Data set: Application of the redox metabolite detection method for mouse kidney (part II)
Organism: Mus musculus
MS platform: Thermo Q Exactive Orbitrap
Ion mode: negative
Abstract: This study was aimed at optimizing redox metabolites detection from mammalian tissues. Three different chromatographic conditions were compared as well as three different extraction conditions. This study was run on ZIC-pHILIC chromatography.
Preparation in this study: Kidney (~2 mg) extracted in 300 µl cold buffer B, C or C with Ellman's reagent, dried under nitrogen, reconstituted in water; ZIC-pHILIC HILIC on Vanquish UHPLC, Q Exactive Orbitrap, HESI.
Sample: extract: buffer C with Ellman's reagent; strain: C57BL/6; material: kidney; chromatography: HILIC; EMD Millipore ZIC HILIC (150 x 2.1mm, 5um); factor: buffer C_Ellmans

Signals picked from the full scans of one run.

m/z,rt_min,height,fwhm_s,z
232.925,0.38,2.2e5,3,-
154.947,0.38,1.0e5,81,-
91.022,0.43,8.0e5,6,-
100.986,0.48,9.0e5,10,-
76.970,0.48,5.2e5,9,-
135.971,0.60,5.6e5,9,-
76.970,0.60,5.4e5,12,-
100.986,0.63,9.8e5,10,-
115.076,0.70,6.3e5,78,-
95.980,0.70,3.9e5,31,-
96.977,0.70,2.8e5,21,-
232.924,0.70,1.7e5,3,-
121.029,0.73,5.7e5,46,-
100.986,0.78,9.4e5,9,-
76.970,0.80,5.2e5,7,-
135.945,0.80,4.3e5,15,-
96.977,0.93,2.8e5,15,-
95.980,0.95,3.9e5,7,-
91.022,0.98,8.1e5,6,-
76.970,0.98,5.4e5,10,-
143.108,1.03,1.1e6,75,-
100.986,1.03,1.0e6,7,-
135.945,1.08,4.2e5,18,-
94.993,1.08,7.9e4,10,-
232.924,1.13,9.4e4,3,-
166.054,1.15,5.1e5,61,-
116.959,1.15,2.9e5,42,-
91.022,1.20,7.6e5,10,-
95.980,1.20,4.3e5,21,-
76.970,1.30,5.6e5,6,-
96.977,1.30,2.6e5,9,-
100.986,1.33,9.9e5,6,-
135.971,1.35,5.9e5,13,-
91.022,1.38,8.2e5,18,-
96.977,1.40,2.9e5,16,-
76.970,1.43,5.6e5,9,-
95.980,1.43,3.7e5,6,-
122.968,1.45,3.8e5,30,-
140.978,1.45,2.2e5,54,-
100.986,1.48,1.0e6,6,-
135.945,1.48,4.0e5,16,-
100.986,1.55,9.4e5,7,-
156.943,1.55,8.1e4,12,-
95.980,1.58,3.9e5,9,-
94.993,1.60,8.7e4,34,-
146.966,1.63,1.9e5,60,-
100.986,1.65,1.0e6,120,-
105.936,1.65,2.4e5,97,-
235.953,1.65,8.8e4,10,-
143.108,1.68,1.1e6,13,-
135.971,1.68,5.9e5,12,-
86.000,1.68,1.9e5,75,-
107.934,1.68,1.2e5,97,-
238.128,1.68,8.4e4,30,-
819.520,1.73,8.4e5,9,1
776.503,1.73,5.6e5,7,1
475.264,1.73,2.1e5,4,2
795.520,1.73,1.9e5,6,1
486.256,1.73,1.8e5,6,2
592.364,1.73,1.3e5,6,2
96.169,1.73,1.0e5,9,-
593.370,1.73,8.1e4,4,-
465.304,1.75,8.3e5,7,1
485.249,1.75,1.7e5,7,2
585.435,1.75,1.0e5,7,1
834.532,1.75,9.5e5,7,1
806.502,1.75,7.6e5,9,1
773.538,1.75,6.7e5,10,1
745.505,1.75,6.1e5,10,-
881.524,1.75,6.0e5,9,1
461.249,1.75,5.6e5,8,2
462.256,1.75,5.6e5,6,2
841.508,1.75,5.1e5,9,1
857.523,1.75,4.7e5,10,1
808.516,1.75,4.7e5,7,1
793.507,1.75,4.4e5,9,1
771.521,1.75,4.2e5,12,-
909.553,1.75,4.0e5,9,-
769.507,1.75,3.8e5,7,-
402.745,1.75,3.0e5,7,2
883.537,1.75,2.9e5,7,1
84.009,1.75,2.2e5,9,-
839.493,1.75,2.0e5,6,-
474.257,1.75,1.7e5,6,-
123.902,1.75,1.6e5,76,-
96.170,1.75,1.1e5,6,-
473.249,1.75,1.1e5,4,2
83.060,1.75,1.0e5,6,-
861.555,1.75,8.9e4,6,-
223.134,1.75,8.6e4,3,-
90.062,1.75,8.1e4,6,-
403.753,1.77,2.0e5,5,2
390.745,1.78,4.9e5,6,2
416.761,1.78,3.8e5,6,2
627.501,1.78,2.3e5,8,1
832.516,1.78,2.2e5,7,-
473.309,1.78,2.1e5,10,-
833.521,1.78,1.9e5,7,-
462.231,1.78,1.5e5,6,1
392.761,1.78,1.5e5,3,2
489.277,1.78,1.2e5,4,-
367.358,1.78,1.2e5,6,-
434.294,1.78,8.1e4,4,-
788.526,1.80,6.1e5,15,-
790.543,1.80,3.4e5,17,-
723.520,1.80,2.7e5,4,-
740.521,1.80,2.1e5,6,-
910.557,1.80,2.1e5,7,-
397.227,1.80,2.1e5,10,-
784.510,1.80,2.0e5,7,-
432.279,1.80,2.0e5,7,1
391.748,1.80,1.7e5,3,-
337.205,1.80,1.7e5,7,-
337.311,1.80,1.6e5,4,-
365.342,1.80,1.5e5,6,-
436.216,1.80,1.4e5,7,-
671.466,1.80,1.1e5,4,-
298.156,1.80,1.0e5,9,-
438.991,1.80,8.4e4,6,-
353.200,1.82,3.6e5,10,1
395.985,1.82,1.2e5,6,-
854.589,1.82,1.1e6,16,-
764.527,1.82,1.1e6,15,1
746.514,1.82,6.8e5,19,-
421.227,1.82,6.6e5,10,1
890.560,1.82,5.7e5,12,-
824.548,1.82,5.1e5,17,-
410.001,1.82,5.0e5,9,1
878.596,1.82,4.8e5,17,1
892.574,1.82,4.8e5,13,-
876.582,1.82,3.9e5,6,-
325.275,1.82,3.3e5,9,-
456.185,1.82,1.5e5,12,-
381.232,1.82,1.2e5,4,-
697.294,1.82,1.0e5,7,1
441.253,1.82,9.3e4,4,-
534.489,1.84,1.1e6,10,-
762.513,1.85,1.0e6,16,1
894.591,1.85,5.4e5,19,-
309.174,1.85,4.7e5,10,-
850.565,1.85,3.8e5,7,-
789.531,1.85,3.4e5,10,-
300.262,1.85,2.5e5,4,-
94.734,1.85,2.2e5,16,-
355.264,1.85,2.2e5,3,-
537.507,1.85,1.9e5,6,-
357.280,1.85,1.9e5,4,-
310.177,1.85,1.8e5,3,-
388.253,1.85,1.8e5,4,-
298.247,1.85,1.4e5,3,-
239.202,1.85,1.3e5,6,-
257.990,1.85,1.1e5,10,-
331.264,1.87,7.1e5,11,1
555.274,1.87,7.8e5,12,1
870.591,1.87,6.8e5,33,1
278.220,1.87,6.1e5,8,-
846.591,1.87,5.5e5,39,-
255.247,1.87,5.0e5,9,-
311.295,1.87,3.5e5,9,-
792.544,1.87,3.3e5,14,-
255.244,1.87,3.3e5,7,-
362.237,1.87,2.1e5,10,-
305.019,1.87,1.9e5,4,-
309.222,1.87,1.8e5,4,-
223.028,1.87,1.8e5,5,-
297.280,1.87,1.6e5,7,-
275.201,1.89,2.5e5,9,-
349.009,1.89,2.4e5,10,-
313.078,1.89,2.2e5,10,-
269.248,1.90,1.1e6,11,1
299.259,1.90,9.1e5,10,-
297.153,1.90,8.9e5,9,-
251.201,1.90,7.0e5,9,-
375.249,1.90,5.7e5,10,-
267.233,1.90,5.2e5,8,-
772.532,1.90,4.9e5,17,-
96.977,1.90,4.5e5,53,-
130.931,1.90,4.3e5,44,-
722.516,1.90,4.1e5,26,-
535.492,1.90,3.9e5,12,-
838.565,1.90,3.3e5,10,-
325.217,1.90,3.2e5,9,-
310.283,1.90,3.0e5,4,-
825.551,1.90,2.8e5,9,-
509.288,1.90,2.7e5,8,-
96.286,1.90,2.7e5,13,-
485.682,1.90,2.7e5,6,-
308.981,1.90,2.5e5,12,-
492.114,1.90,2.5e5,6,-
531.272,1.90,2.1e5,6,-
94.732,1.90,1.9e5,16,-
182.964,1.90,1.9e5,12,-
275.979,1.90,1.7e5,9,-
248.080,1.90,1.6e5,6,-
315.233,1.90,1.5e5,3,-
283.233,1.90,1.5e5,7,-
269.212,1.92,2.7e5,10,1
346.170,1.92,2.0e5,4,-
270.206,1.92,8.2e4,14,-
483.273,1.92,7.8e4,12,-
391.024,1.92,1.1e6,8,1
297.243,1.92,5.9e5,10,-
220.179,1.92,5.8e5,98,-
332.006,1.92,5.0e5,8,-
536.504,1.92,4.6e5,12,-
235.170,1.92,3.7e5,10,-
473.682,1.92,3.0e5,9,1
196.984,1.92,2.8e5,41,-
249.186,1.92,2.7e5,5,-
297.047,1.92,2.5e5,5,-
294.207,1.92,2.4e5,7,-
251.129,1.92,2.4e5,3,-
323.259,1.92,2.1e5,8,-
394.006,1.92,1.9e5,10,-
290.990,1.92,1.6e5,9,-
267.196,1.92,1.4e5,3,-
454.968,1.94,8.5e5,9,1
291.003,1.94,7.6e5,10,-
285.222,1.94,3.5e5,9,-
243.016,1.94,2.9e5,10,-
377.009,1.94,2.8e5,6,-
614.457,1.94,1.7e5,18,-
552.272,1.94,1.4e5,12,-
152.989,1.94,1.0e6,13,-
169.992,1.94,8.7e5,14,-
265.157,1.94,8.4e5,9,1
253.181,1.94,7.7e5,9,-
275.008,1.94,6.4e5,7,-
422.966,1.94,5.4e5,7,-
765.572,1.94,3.5e5,47,-
507.273,1.94,3.3e5,9,-
244.008,1.94,2.6e5,6,-
348.038,1.94,2.5e5,4,-
213.186,1.94,2.4e5,9,-
317.990,1.94,2.4e5,8,-
273.478,1.94,1.9e5,9,-
486.184,1.94,1.9e5,9,-
616.175,1.94,1.4e5,7,-
224.002,1.94,1.4e5,7,-
247.170,1.94,1.4e5,5,-
440.953,1.96,4.1e5,8,-
794.560,1.97,1.0e6,70,-
524.299,1.97,7.2e5,12,1
274.002,1.97,4.9e5,7,-
544.267,1.97,4.5e5,13,1
271.227,1.97,4.3e5,10,-
456.973,1.97,3.8e5,9,-
324.091,1.97,3.6e5,9,-
228.014,1.97,3.3e5,12,-
644.294,1.97,3.3e5,9,1
334.993,1.97,3.3e5,7,-
315.290,1.97,3.0e5,11,-
221.155,1.97,2.5e5,4,-
295.228,1.97,2.5e5,9,-
597.305,1.97,2.5e5,9,-
260.992,1.97,2.4e5,12,-
847.595,1.97,2.4e5,36,-
223.028,1.97,1.7e5,9,-
386.226,1.97,1.7e5,7,-
336.013,1.97,1.5e5,4,-
285.086,1.97,1.4e5,17,-
475.191,1.97,1.1e5,4,-
276.987,1.97,1.1e5,9,-
395.019,1.97,9.6e4,4,-
549.959,1.99,8.2e5,10,-
239.060,1.99,5.9e5,10,-
568.269,1.99,1.6e5,15,-
291.124,1.99,1.4e5,9,-
354.102,1.99,5.3e5,7,1
299.202,1.99,2.5e5,9,-
255.160,1.99,2.1e5,8,-
277.181,1.99,1.9e5,6,-
313.238,1.99,1.8e5,9,-
864.545,1.99,1.7e5,4,-
348.149,1.99,1.6e5,7,-
256.191,1.99,1.5e5,7,-
316.949,1.99,1.5e5,6,-
220.110,1.99,1.3e5,4,-
458.969,1.99,1.1e5,5,-
332.974,1.99,9.8e4,6,-
229.993,1.99,9.7e4,4,-
646.173,1.99,8.5e4,7,-
349.977,2.01,2.7e5,8,-
338.107,2.01,1.4e5,7,-
643.291,2.02,8.3e5,10,-
385.224,2.02,5.9e5,9,-
621.307,2.02,4.3e5,13,-
197.155,2.02,4.1e5,9,-
616.473,2.02,3.9e5,35,-
615.172,2.02,2.9e5,13,-
205.160,2.02,2.7e5,75,-
280.059,2.02,2.6e5,12,-
228.160,2.02,2.4e5,7,-
254.176,2.02,2.3e5,7,-
350.985,2.02,2.0e5,6,-
893.578,2.02,1.8e5,7,-
257.990,2.02,1.7e5,6,-
250.145,2.02,1.6e5,2,-
740.523,2.02,1.5e5,28,-
879.600,2.02,1.5e5,7,-
243.196,2.02,1.4e5,12,-
474.183,2.02,1.3e5,6,-
153.992,2.02,1.3e5,32,-
236.484,2.02,1.2e5,6,-
336.091,2.02,1.2e5,6,-
461.250,2.02,1.2e5,6,-
269.139,2.02,8.5e4,4,-
297.280,2.02,8.3e4,6,-
522.284,2.02,7.8e4,3,-
501.282,2.04,3.0e5,15,-
481.236,2.04,1.2e5,10,-
240.160,2.04,4.6e5,8,1
238.145,2.04,3.5e5,7,1
314.950,2.04,2.9e5,10,-
183.139,2.04,2.7e5,9,-
550.962,2.04,2.2e5,8,-
595.290,2.04,1.8e5,10,1
252.160,2.04,1.8e5,9,-
259.986,2.04,1.4e5,8,-
822.580,2.04,1.3e5,23,-
610.375,2.04,1.2e5,12,-
266.140,2.04,1.1e5,3,-
148.994,2.04,1.0e5,10,-
343.260,2.04,1.0e5,7,-
239.129,2.04,9.5e4,4,-
363.048,2.04,9.1e4,9,-
673.483,2.04,8.4e4,10,-
262.153,2.04,8.2e4,4,-
266.151,2.04,8.1e4,6,-
463.301,2.04,8.0e4,7,-
405.263,2.04,8.0e4,4,-
371.208,2.06,4.2e5,10,-
241.181,2.06,2.6e5,13,-
185.155,2.07,8.4e5,12,-
213.103,2.07,6.1e5,9,-
481.313,2.07,4.1e5,19,1
210.041,2.07,2.7e5,10,-
158.127,2.07,2.6e5,15,-
479.298,2.07,2.5e5,17,-
496.268,2.07,2.5e5,10,1
885.555,2.07,2.2e5,22,-
457.235,2.07,1.9e5,16,1
612.391,2.07,1.8e5,16,-
225.149,2.07,1.8e5,6,-
598.373,2.07,1.6e5,13,1
253.144,2.07,1.3e5,16,-
645.170,2.07,1.2e5,12,-
602.310,2.07,1.2e5,13,-
181.123,2.07,1.1e5,7,-
272.187,2.07,1.1e5,7,-
482.289,2.07,1.1e5,9,-
323.040,2.07,1.1e5,6,-
261.007,2.07,1.0e5,4,-
311.223,2.07,8.8e4,13,-
603.314,2.07,8.3e4,3,-
268.065,2.07,8.1e4,6,-
226.145,2.09,9.9e5,8,1
433.236,2.09,6.4e5,15,-
169.123,2.09,6.3e5,12,-
476.278,2.09,6.0e5,13,1
571.290,2.09,5.9e5,12,1
629.331,2.09,5.0e5,13,1
460.328,2.09,4.8e5,17,-
606.342,2.09,3.0e5,15,1
464.315,2.09,2.9e5,17,-
462.299,2.09,2.9e5,15,-
427.213,2.09,2.9e5,8,1
486.344,2.09,2.2e5,15,1
185.118,2.09,2.1e5,23,-
270.171,2.09,2.0e5,8,-
463.283,2.09,2.0e5,15,-
459.251,2.09,1.5e5,13,-
789.531,2.09,1.4e5,7,1
828.579,2.09,1.4e5,25,-
187.134,2.09,1.3e5,7,-
330.134,2.09,1.3e5,8,-
376.973,2.09,1.0e5,7,-
419.048,2.09,9.1e4,10,-
460.283,2.09,8.7e4,13,-
223.134,2.09,8.0e4,9,-
239.165,2.11,3.9e5,13,1
282.044,2.11,2.4e5,9,-
300.935,2.11,1.5e5,10,-
522.356,2.11,1.5e5,13,-
518.325,2.11,8.2e4,12,-
478.294,2.11,9.1e5,13,-
436.284,2.11,4.7e5,15,1
570.342,2.11,3.3e5,16,-
484.328,2.11,2.8e5,12,-
568.363,2.11,2.4e5,13,-
508.328,2.11,1.8e5,12,1
372.069,2.11,1.8e5,9,-
167.108,2.11,1.7e5,10,-
816.544,2.11,1.3e5,15,-
302.933,2.11,9.8e4,9,-
555.315,2.11,9.2e4,13,-
214.145,2.11,9.0e4,6,-
294.843,2.11,7.9e4,4,-
316.041,2.13,2.8e5,10,1
583.346,2.14,9.1e5,17,-
